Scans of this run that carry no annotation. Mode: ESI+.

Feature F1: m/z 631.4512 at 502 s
dominant [over 50%]: m/z 631.453
minor [4 to 15%]: m/z 628.425, 628.927, 629.470
trace [up to 4%]: m/z 284.270, 335.223, 533.389, 589.365, 627.935, 629.907

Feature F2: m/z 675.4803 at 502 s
dominant [over 50%]: m/z 673.498, 675.477
major [15 to 50%]: m/z 337.111, 365.143, 672.453
minor [4 to 15%]: m/z 366.147, 529.384, 672.950, 673.960
trace [up to 4%]: m/z 673.341

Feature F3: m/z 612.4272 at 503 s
dominant [over 50%]: m/z 612.427
trace [up to 4%]: m/z 117.093, 283.270, 315.102, 609.365, 609.417, 609.854, 609.921, 610.427

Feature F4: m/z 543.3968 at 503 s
dominant [over 50%]: m/z 543.398
major [15 to 50%]: m/z 541.417
trace [up to 4%]: m/z 217.109, 251.058, 441.332, 483.359, 499.357, 505.306, 540.365, 540.414

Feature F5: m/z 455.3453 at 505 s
dominant [over 50%]: m/z 455.344
minor [4 to 15%]: m/z 452.329, 453.353
trace [up to 4%]: m/z 109.106, 137.137, 157.104, 419.344, 435.338, 437.345, 438.355

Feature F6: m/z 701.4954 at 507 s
dominant [over 50%]: m/z 701.496
trace [up to 4%]: m/z 365.146, 438.297, 447.308, 467.819, 697.908, 697.983, 698.417, 698.483, 699.478

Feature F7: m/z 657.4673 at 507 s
dominant [over 50%]: m/z 657.468
trace [up to 4%]: m/z 611.422, 611.922, 653.883, 654.458, 655.460, 655.927

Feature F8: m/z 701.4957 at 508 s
dominant [over 50%]: m/z 701.495
trace [up to 4%]: m/z 409.273, 438.293, 525.359, 698.475, 699.100, 699.469, 699.495, 699.888, 699.982

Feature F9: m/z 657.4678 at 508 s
dominant [over 50%]: m/z 657.468
trace [up to 4%]: m/z 310.287, 611.423, 653.895, 653.947, 654.380, 654.437, 654.901, 655.450, 655.914

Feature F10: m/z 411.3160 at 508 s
dominant [over 50%]: m/z 411.316
minor [4 to 15%]: m/z 107.086, 147.118, 161.134, 257.050, 409.304

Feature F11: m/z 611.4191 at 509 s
dominant [over 50%]: m/z 611.419
minor [4 to 15%]: m/z 309.286, 608.412, 609.356, 609.417
trace [up to 4%]: m/z 511.402, 561.372, 608.911, 609.852, 609.911

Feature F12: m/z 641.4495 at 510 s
dominant [over 50%]: m/z 641.448
minor [4 to 15%]: m/z 639.455
trace [up to 4%]: m/z 305.162, 389.258, 472.263, 611.407, 638.433, 638.928, 639.399, 639.904

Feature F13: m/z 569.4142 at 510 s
dominant [over 50%]: m/z 569.413
minor [4 to 15%]: m/z 567.378
trace [up to 4%]: m/z 101.061, 149.099, 226.955, 322.876, 460.825, 566.409, 567.886

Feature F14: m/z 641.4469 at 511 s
dominant [over 50%]: m/z 641.448
trace [up to 4%]: m/z 117.093, 175.138, 305.161, 611.417, 638.443, 638.923, 639.439, 639.897

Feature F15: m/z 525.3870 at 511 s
dominant [over 50%]: m/z 525.386
major [15 to 50%]: m/z 523.370
minor [4 to 15%]: m/z 211.098
trace [up to 4%]: m/z 210.082, 267.127, 313.281, 487.387, 522.358, 523.290

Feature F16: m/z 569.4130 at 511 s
dominant [over 50%]: m/z 569.413
minor [4 to 15%]: m/z 567.388
trace [up to 4%]: m/z 90.981, 158.967, 226.957, 322.874, 566.390, 567.875

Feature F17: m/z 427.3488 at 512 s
dominant [over 50%]: m/z 427.348
major [15 to 50%]: m/z 424.498, 425.504
minor [4 to 15%]: m/z 90.978, 360.862, 411.371, 425.318

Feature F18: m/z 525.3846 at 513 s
dominant [over 50%]: m/z 525.386
major [15 to 50%]: m/z 523.369
minor [4 to 15%]: m/z 522.361
trace [up to 4%]: m/z 95.087, 211.095, 212.100, 267.121, 313.283, 487.380, 523.290

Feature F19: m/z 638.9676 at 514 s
dominant [over 50%]: m/z 117.094, 303.148, 305.163, 447.300, 621.423, 635.442, 636.422, 637.442
major [15 to 50%]: m/z 175.135, 505.341

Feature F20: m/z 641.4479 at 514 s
dominant [over 50%]: m/z 641.448
trace [up to 4%]: m/z 117.093, 305.162, 638.425, 639.445

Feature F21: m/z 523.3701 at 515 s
dominant [over 50%]: m/z 523.369
major [15 to 50%]: m/z 521.355
minor [4 to 15%]: m/z 267.124
trace [up to 4%]: m/z 209.080, 211.096, 309.286, 313.284, 520.332, 520.378, 521.265

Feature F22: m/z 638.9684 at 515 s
dominant [over 50%]: m/z 117.094, 571.405, 637.436
major [15 to 50%]: m/z 305.164, 389.257, 447.300, 505.341, 563.388, 621.430, 635.430

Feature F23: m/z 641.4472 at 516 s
dominant [over 50%]: m/z 641.448
trace [up to 4%]: m/z 117.093, 305.160, 389.259, 571.410, 639.441

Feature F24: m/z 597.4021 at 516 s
dominant [over 50%]: m/z 597.403
major [15 to 50%]: m/z 261.136
minor [4 to 15%]: m/z 574.399, 575.403, 594.394, 595.380, 595.427
trace [up to 4%]: m/z 262.140, 574.899, 594.916

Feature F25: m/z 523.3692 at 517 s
dominant [over 50%]: m/z 523.369
major [15 to 50%]: m/z 521.353
trace [up to 4%]: m/z 209.080, 211.098, 267.130, 313.279, 520.280, 520.335, 520.380

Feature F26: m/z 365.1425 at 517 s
dominant [over 50%]: m/z 365.142
major [15 to 50%]: m/z 90.978
minor [4 to 15%]: m/z 158.965, 243.102, 300.890

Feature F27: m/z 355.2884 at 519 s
dominant [over 50%]: m/z 355.289
minor [4 to 15%]: m/z 130.163

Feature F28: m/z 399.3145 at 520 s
dominant [over 50%]: m/z 399.315
minor [4 to 15%]: m/z 109.102

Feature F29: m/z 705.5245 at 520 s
dominant [over 50%]: m/z 705.526
major [15 to 50%]: m/z 365.143, 703.505
minor [4 to 15%]: m/z 542.453, 543.458, 702.529, 703.970
trace [up to 4%]: m/z 158.084, 226.955, 366.145

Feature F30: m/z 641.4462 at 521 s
dominant [over 50%]: m/z 641.447
minor [4 to 15%]: m/z 305.163
trace [up to 4%]: m/z 306.166, 571.409, 572.413, 638.430, 638.525, 638.932, 639.445, 639.894

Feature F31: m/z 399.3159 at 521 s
dominant [over 50%]: m/z 399.316
minor [4 to 15%]: m/z 109.103, 396.459, 397.300
trace [up to 4%]: m/z 397.342

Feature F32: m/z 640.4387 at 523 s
dominant [over 50%]: m/z 640.440
trace [up to 4%]: m/z 115.078, 305.161, 590.389, 604.407, 637.426, 637.506, 637.919, 638.426, 638.928

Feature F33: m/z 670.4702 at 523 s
dominant [over 50%]: m/z 670.469
trace [up to 4%]: m/z 175.138, 640.442, 667.432, 667.470, 667.522, 667.895, 668.403, 668.460, 668.519

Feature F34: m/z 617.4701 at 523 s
dominant [over 50%]: m/z 617.472
major [15 to 50%]: m/z 540.017, 615.449
minor [4 to 15%]: m/z 317.175, 393.978, 476.001, 477.997, 558.026
trace [up to 4%]: m/z 415.982, 614.475

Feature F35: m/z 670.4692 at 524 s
dominant [over 50%]: m/z 670.470
trace [up to 4%]: m/z 175.136, 667.400, 667.474, 667.522, 668.400, 668.464, 668.525, 668.954

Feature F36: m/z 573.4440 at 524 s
dominant [over 50%]: m/z 573.444
minor [4 to 15%]: m/z 571.430
trace [up to 4%]: m/z 261.112, 337.109, 411.369, 460.819, 570.404, 570.453, 571.300, 571.882

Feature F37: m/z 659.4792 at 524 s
dominant [over 50%]: m/z 657.500
major [15 to 50%]: m/z 117.094, 175.137, 305.161, 656.451, 659.480
minor [4 to 15%]: m/z 389.253, 447.299, 563.388, 656.950

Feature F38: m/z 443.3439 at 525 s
dominant [over 50%]: m/z 443.341
minor [4 to 15%]: m/z 107.088, 259.038, 389.175, 409.349, 427.361, 441.254, 441.350
trace [up to 4%]: m/z 106.050, 269.191

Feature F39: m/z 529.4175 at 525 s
dominant [over 50%]: m/z 529.417
trace [up to 4%]: m/z 485.364, 493.335, 509.347, 526.397, 526.431, 527.396

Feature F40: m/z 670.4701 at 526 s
dominant [over 50%]: m/z 670.470
trace [up to 4%]: m/z 117.093, 175.137, 389.257, 667.404, 667.466, 667.523, 668.457

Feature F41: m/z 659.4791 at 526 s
dominant [over 50%]: m/z 657.503
major [15 to 50%]: m/z 117.093, 175.136, 305.162, 389.258, 447.301, 505.341, 563.393, 621.426, 656.457

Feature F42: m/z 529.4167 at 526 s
dominant [over 50%]: m/z 529.418
minor [4 to 15%]: m/z 527.402
trace [up to 4%]: m/z 526.395, 527.850

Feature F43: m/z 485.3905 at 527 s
dominant [over 50%]: m/z 485.391
minor [4 to 15%]: m/z 483.352
trace [up to 4%]: m/z 300.892

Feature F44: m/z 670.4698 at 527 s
dominant [over 50%]: m/z 670.470
trace [up to 4%]: m/z 117.094, 389.255, 447.301

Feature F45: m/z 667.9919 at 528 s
dominant [over 50%]: m/z 117.093, 175.136, 389.255, 447.301, 505.343, 664.477, 665.490, 666.447
major [15 to 50%]: m/z 563.390, 621.425

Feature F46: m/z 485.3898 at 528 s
dominant [over 50%]: m/z 485.390
minor [4 to 15%]: m/z 483.365
trace [up to 4%]: m/z 445.309, 482.380

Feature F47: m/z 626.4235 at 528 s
dominant [over 50%]: m/z 623.043, 626.425
major [15 to 50%]: m/z 624.046
minor [4 to 15%]: m/z 541.019, 603.420, 623.374, 623.423, 624.435
trace [up to 4%]: m/z 559.031, 623.936

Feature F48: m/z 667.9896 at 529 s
dominant [over 50%]: m/z 117.093, 175.137, 389.257, 447.302, 505.344, 664.477, 665.476, 665.503
major [15 to 50%]: m/z 563.392, 621.432

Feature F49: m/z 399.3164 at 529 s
dominant [over 50%]: m/z 399.316
major [15 to 50%]: m/z 397.336
trace [up to 4%]: m/z 397.221

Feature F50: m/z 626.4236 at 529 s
dominant [over 50%]: m/z 623.043, 626.426
major [15 to 50%]: m/z 624.043
minor [4 to 15%]: m/z 541.017, 559.028, 603.426, 623.371, 623.437, 624.427, 624.454

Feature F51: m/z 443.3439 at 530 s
dominant [over 50%]: m/z 441.363, 443.342
trace [up to 4%]: m/z 333.114, 389.174, 409.360, 425.341

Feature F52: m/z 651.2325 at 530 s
dominant [over 50%]: m/z 337.110
major [15 to 50%]: m/z 338.114
minor [4 to 15%]: m/z 585.426, 648.438, 648.942, 649.452
trace [up to 4%]: m/z 339.115, 586.431

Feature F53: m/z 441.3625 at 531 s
dominant [over 50%]: m/z 438.353, 438.513
major [15 to 50%]: m/z 287.240, 439.358, 439.514
minor [4 to 15%]: m/z 95.088, 137.135, 191.180, 425.355

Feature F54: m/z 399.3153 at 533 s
dominant [over 50%]: m/z 399.315
major [15 to 50%]: m/z 397.338
minor [4 to 15%]: m/z 175.114
trace [up to 4%]: m/z 95.090, 163.079

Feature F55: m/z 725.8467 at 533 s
dominant [over 50%]: m/z 725.847
minor [4 to 15%]: m/z 723.509
trace [up to 4%]: m/z 409.271, 438.295, 438.793, 467.313, 586.432, 679.470, 722.492, 723.414

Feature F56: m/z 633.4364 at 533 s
dominant [over 50%]: m/z 633.433
major [15 to 50%]: m/z 631.435, 631.936
minor [4 to 15%]: m/z 226.957, 630.433, 630.927, 631.377
trace [up to 4%]: m/z 158.967, 447.326, 608.396

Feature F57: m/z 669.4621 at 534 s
dominant [over 50%]: m/z 669.462
trace [up to 4%]: m/z 115.077, 666.450, 666.514, 666.763, 667.094, 667.433, 667.513, 667.771, 667.962

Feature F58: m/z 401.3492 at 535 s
dominant [over 50%]: m/z 399.315
major [15 to 50%]: m/z 401.348
minor [4 to 15%]: m/z 133.101, 159.118, 163.112, 175.115, 365.325, 383.338
trace [up to 4%]: m/z 81.072, 211.155

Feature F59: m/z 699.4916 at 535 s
dominant [over 50%]: m/z 699.491
minor [4 to 15%]: m/z 697.480
trace [up to 4%]: m/z 117.093, 311.299, 349.188, 505.341, 669.460, 696.468, 696.970, 697.977

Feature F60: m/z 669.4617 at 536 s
dominant [over 50%]: m/z 669.462
minor [4 to 15%]: m/z 667.441
trace [up to 4%]: m/z 143.109, 173.123, 633.424, 633.937, 666.467, 666.763, 667.097, 667.513

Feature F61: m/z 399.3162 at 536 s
dominant [over 50%]: m/z 399.315
minor [4 to 15%]: m/z 145.102, 159.118, 175.117, 365.328, 383.341
trace [up to 4%]: m/z 109.102, 131.089, 133.105, 161.135

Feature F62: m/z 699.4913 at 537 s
dominant [over 50%]: m/z 699.491
trace [up to 4%]: m/z 117.093, 226.956, 349.191, 447.303, 505.342, 679.474, 696.462, 697.476, 697.979

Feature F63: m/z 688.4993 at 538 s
dominant [over 50%]: m/z 117.093, 175.135, 233.178, 389.259, 447.299, 505.345, 621.432, 685.488, 686.499
major [15 to 50%]: m/z 563.389

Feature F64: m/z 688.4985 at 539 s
dominant [over 50%]: m/z 117.093, 175.136, 313.203, 389.256, 447.300, 505.344, 563.386, 679.473, 685.483, 686.466

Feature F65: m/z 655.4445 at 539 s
dominant [over 50%]: m/z 655.447
major [15 to 50%]: m/z 337.110, 338.115, 653.445
minor [4 to 15%]: m/z 305.162, 339.115, 632.440, 632.942, 652.437, 652.939

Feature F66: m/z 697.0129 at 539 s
dominant [over 50%]: m/z 447.302, 505.345, 693.466, 694.469
major [15 to 50%]: m/z 117.092, 175.135, 331.214, 389.259, 563.383, 695.477

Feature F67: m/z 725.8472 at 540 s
dominant [over 50%]: m/z 725.846
minor [4 to 15%]: m/z 723.493
trace [up to 4%]: m/z 175.135, 380.250, 409.279, 438.291, 447.305, 467.317, 699.484, 706.497

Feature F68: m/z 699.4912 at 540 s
dominant [over 50%]: m/z 699.492
trace [up to 4%]: m/z 389.259, 447.302, 505.343, 563.386, 697.479

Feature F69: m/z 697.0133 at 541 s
dominant [over 50%]: m/z 117.094, 175.136, 389.260, 447.304, 505.345, 563.387, 621.431, 679.476, 693.471, 694.469

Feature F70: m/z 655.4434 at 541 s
dominant [over 50%]: m/z 655.447
major [15 to 50%]: m/z 337.110, 338.114, 653.447
minor [4 to 15%]: m/z 305.161, 339.116, 632.946, 652.438, 652.938
trace [up to 4%]: m/z 632.439

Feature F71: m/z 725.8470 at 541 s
dominant [over 50%]: m/z 725.847
minor [4 to 15%]: m/z 723.518
trace [up to 4%]: m/z 337.110, 409.774, 438.293, 447.306, 467.314, 699.494, 722.484, 723.407

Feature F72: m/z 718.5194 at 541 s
dominant [over 50%]: m/z 715.544
major [15 to 50%]: m/z 117.093, 389.262, 409.273, 438.296, 447.299, 467.316, 505.341, 621.437, 716.539

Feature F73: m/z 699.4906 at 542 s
dominant [over 50%]: m/z 699.491
trace [up to 4%]: m/z 117.093, 447.301, 697.476

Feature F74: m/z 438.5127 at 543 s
dominant [over 50%]: m/z 438.512
trace [up to 4%]: m/z 109.103, 435.263

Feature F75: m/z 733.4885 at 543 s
dominant [over 50%]: m/z 699.491, 699.992
major [15 to 50%]: m/z 698.483, 700.495, 700.991, 731.537
minor [4 to 15%]: m/z 698.938, 698.988, 702.465, 730.517

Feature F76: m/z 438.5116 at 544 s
dominant [over 50%]: m/z 438.511
trace [up to 4%]: m/z 109.102, 135.120, 173.139, 214.257, 421.351, 436.490

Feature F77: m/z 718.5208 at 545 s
dominant [over 50%]: m/z 715.543, 716.548
major [15 to 50%]: m/z 117.093, 389.263, 409.272, 447.301, 467.316, 496.342, 496.843, 715.463

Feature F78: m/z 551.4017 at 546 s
dominant [over 50%]: m/z 549.387, 551.404
minor [4 to 15%]: m/z 341.315, 548.405
trace [up to 4%]: m/z 209.084, 211.102, 265.113, 549.686, 549.884

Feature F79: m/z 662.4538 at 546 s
dominant [over 50%]: m/z 662.455
major [15 to 50%]: m/z 599.437, 659.450, 659.510
minor [4 to 15%]: m/z 658.942, 659.947, 660.447, 660.519, 660.949
trace [up to 4%]: m/z 658.889

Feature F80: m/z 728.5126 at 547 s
dominant [over 50%]: m/z 725.511, 725.847, 726.181, 728.514
major [15 to 50%]: m/z 726.516
minor [4 to 15%]: m/z 724.984, 726.851
trace [up to 4%]: m/z 599.440, 724.484, 725.990

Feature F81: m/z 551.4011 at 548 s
dominant [over 50%]: m/z 549.387, 551.401
minor [4 to 15%]: m/z 209.081
trace [up to 4%]: m/z 548.389, 549.306

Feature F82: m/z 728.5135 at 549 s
dominant [over 50%]: m/z 725.847, 728.513
major [15 to 50%]: m/z 725.510, 726.182, 726.516
minor [4 to 15%]: m/z 724.983, 726.850
trace [up to 4%]: m/z 599.439, 725.988

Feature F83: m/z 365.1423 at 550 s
dominant [over 50%]: m/z 365.142
minor [4 to 15%]: m/z 90.978, 105.034, 243.103, 300.895

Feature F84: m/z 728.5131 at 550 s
dominant [over 50%]: m/z 728.512
major [15 to 50%]: m/z 725.511, 725.847, 726.182
minor [4 to 15%]: m/z 726.514
trace [up to 4%]: m/z 447.300, 505.341, 724.981, 725.995, 726.851

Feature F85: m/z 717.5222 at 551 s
dominant [over 50%]: m/z 117.093, 175.135, 389.259, 447.301, 505.344, 563.385, 715.540
major [15 to 50%]: m/z 467.321, 621.430, 679.474

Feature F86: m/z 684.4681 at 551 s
dominant [over 50%]: m/z 684.467
major [15 to 50%]: m/z 680.956, 681.458
minor [4 to 15%]: m/z 661.462, 681.961, 682.462
trace [up to 4%]: m/z 338.114, 365.142, 661.972, 682.966

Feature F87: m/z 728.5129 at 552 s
dominant [over 50%]: m/z 728.512
major [15 to 50%]: m/z 725.846
minor [4 to 15%]: m/z 725.511, 726.181, 726.514
trace [up to 4%]: m/z 389.258, 447.302, 505.343, 724.979, 726.849

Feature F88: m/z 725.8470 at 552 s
dominant [over 50%]: m/z 725.846
minor [4 to 15%]: m/z 389.257, 447.299, 505.342, 723.407
trace [up to 4%]: m/z 117.093, 175.136, 563.386, 621.430, 679.473

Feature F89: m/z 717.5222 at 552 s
dominant [over 50%]: m/z 117.093, 175.136, 389.257, 447.301, 505.345, 563.389, 715.544
major [15 to 50%]: m/z 313.202, 331.215, 679.472

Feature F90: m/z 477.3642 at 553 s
dominant [over 50%]: m/z 477.363
minor [4 to 15%]: m/z 475.318, 475.816
trace [up to 4%]: m/z 307.115, 474.361

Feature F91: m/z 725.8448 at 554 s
dominant [over 50%]: m/z 725.847
minor [4 to 15%]: m/z 389.256, 505.346
trace [up to 4%]: m/z 117.094, 175.136, 186.127, 447.299, 563.388, 621.431, 679.474

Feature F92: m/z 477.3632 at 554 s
dominant [over 50%]: m/z 477.363
minor [4 to 15%]: m/z 362.204
trace [up to 4%]: m/z 305.133, 306.140, 361.197, 475.328, 475.817

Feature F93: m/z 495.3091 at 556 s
dominant [over 50%]: m/z 495.309
minor [4 to 15%]: m/z 158.966, 226.956, 493.340, 493.373
trace [up to 4%]: m/z 90.978, 400.858, 492.382, 492.666, 493.669

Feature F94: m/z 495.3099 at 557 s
dominant [over 50%]: m/z 495.309
minor [4 to 15%]: m/z 90.978, 158.967, 226.956, 493.336
trace [up to 4%]: m/z 337.112, 382.842, 492.663, 493.003, 493.672

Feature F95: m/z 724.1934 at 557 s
dominant [over 50%]: m/z 115.077, 389.257, 409.275, 447.305, 467.317, 505.345, 563.387, 621.425, 679.466, 721.500

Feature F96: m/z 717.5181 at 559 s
dominant [over 50%]: m/z 713.989, 714.492
major [15 to 50%]: m/z 409.272, 447.302, 467.317, 496.341, 714.997, 715.498, 715.541
minor [4 to 15%]: m/z 438.295

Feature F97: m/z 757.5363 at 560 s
dominant [over 50%]: m/z 757.534
minor [4 to 15%]: m/z 754.520
trace [up to 4%]: m/z 117.093, 447.302, 727.505, 728.013, 728.507, 729.006, 754.005, 755.525

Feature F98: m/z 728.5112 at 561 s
dominant [over 50%]: m/z 725.511, 725.847, 726.181
major [15 to 50%]: m/z 726.514, 728.512
minor [4 to 15%]: m/z 726.850
trace [up to 4%]: m/z 727.003

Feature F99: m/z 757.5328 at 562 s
dominant [over 50%]: m/z 757.534
trace [up to 4%]: m/z 117.093, 186.127, 389.257, 447.299, 505.343, 679.473, 754.522, 755.527, 755.573

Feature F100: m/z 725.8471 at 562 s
dominant [over 50%]: m/z 725.847
trace [up to 4%]: m/z 380.250, 389.257, 409.275, 438.295, 447.300, 467.316, 525.362, 679.471, 723.408

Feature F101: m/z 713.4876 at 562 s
dominant [over 50%]: m/z 713.489
trace [up to 4%]: m/z 175.137, 380.252, 389.253, 438.298, 447.301, 467.319, 505.345, 554.379, 711.551

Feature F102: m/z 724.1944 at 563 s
dominant [over 50%]: m/z 380.253, 409.274, 438.294, 447.301, 467.320, 505.347, 525.361, 621.428, 679.468, 721.488

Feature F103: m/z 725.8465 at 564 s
dominant [over 50%]: m/z 725.846
trace [up to 4%]: m/z 380.252, 409.275, 438.293, 447.299, 467.322, 467.819, 496.338, 525.361, 621.426

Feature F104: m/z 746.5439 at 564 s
dominant [over 50%]: m/z 725.512, 725.846, 726.180
major [15 to 50%]: m/z 117.093, 175.136, 389.257, 447.300, 505.342, 563.386, 726.514

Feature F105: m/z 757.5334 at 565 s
dominant [over 50%]: m/z 757.534
trace [up to 4%]: m/z 389.257, 447.299, 505.344, 563.387

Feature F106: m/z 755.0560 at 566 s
dominant [over 50%]: m/z 117.094, 186.128, 389.258, 447.299, 505.342, 563.386, 621.428, 679.474, 751.535, 753.515

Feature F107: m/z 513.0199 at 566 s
dominant [over 50%]: m/z 513.020
major [15 to 50%]: m/z 226.957
minor [4 to 15%]: m/z 167.110, 209.121, 400.843, 511.017, 511.375

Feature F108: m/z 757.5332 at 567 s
dominant [over 50%]: m/z 757.534
trace [up to 4%]: m/z 117.093, 447.300, 505.345, 563.387

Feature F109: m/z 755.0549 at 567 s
dominant [over 50%]: m/z 117.094, 175.136, 389.257, 447.299, 505.343, 563.386, 621.431, 679.470, 751.529, 752.528

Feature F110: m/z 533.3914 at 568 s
dominant [over 50%]: m/z 533.391
major [15 to 50%]: m/z 531.395
trace [up to 4%]: m/z 249.116, 250.117, 530.378, 531.257

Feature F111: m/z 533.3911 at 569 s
dominant [over 50%]: m/z 531.395, 533.392
trace [up to 4%]: m/z 158.967, 249.111

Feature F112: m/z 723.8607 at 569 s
dominant [over 50%]: m/z 720.497, 720.999, 721.501
major [15 to 50%]: m/z 409.271, 438.297
minor [4 to 15%]: m/z 467.317, 496.336, 525.363, 554.383, 722.000

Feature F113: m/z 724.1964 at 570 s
dominant [over 50%]: m/z 720.496, 720.999, 721.500
major [15 to 50%]: m/z 438.295, 447.300, 467.317, 496.340, 525.362, 722.004, 722.505

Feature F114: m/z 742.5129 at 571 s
dominant [over 50%]: m/z 742.510
major [15 to 50%]: m/z 725.513
minor [4 to 15%]: m/z 725.849, 739.533, 739.582
trace [up to 4%]: m/z 233.181, 389.256, 447.301, 726.180, 740.587

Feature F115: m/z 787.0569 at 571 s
dominant [over 50%]: m/z 787.056
minor [4 to 15%]: m/z 757.530
trace [up to 4%]: m/z 260.243, 756.530, 757.029, 758.036, 758.546, 783.590, 784.600, 785.549

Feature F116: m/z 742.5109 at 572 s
dominant [over 50%]: m/z 742.510
minor [4 to 15%]: m/z 725.514, 725.851, 739.582
trace [up to 4%]: m/z 115.078, 389.259, 678.620, 719.505, 739.536, 740.585

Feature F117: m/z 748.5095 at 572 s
dominant [over 50%]: m/z 725.511, 725.845, 726.180
major [15 to 50%]: m/z 726.514, 726.851, 745.193, 745.531
minor [4 to 15%]: m/z 678.613, 744.855, 745.861

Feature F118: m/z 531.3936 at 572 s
dominant [over 50%]: m/z 531.397
minor [4 to 15%]: m/z 529.379
trace [up to 4%]: m/z 158.967, 463.345, 529.321

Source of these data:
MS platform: impact
Study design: Fecal metabolomics of children and adolescents with type 1 diabetes compared with healthy controls. Stool extracts were analysed by untargeted LC-MS/MS, with solvent, resuspension and no-injection blanks and standard mixes as controls.
Method: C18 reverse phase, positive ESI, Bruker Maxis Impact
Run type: blank
Study: SEED Grants - - Fecal
Tags: GNPS, SEED Grants, Metabolomics, Fecal
MassIVE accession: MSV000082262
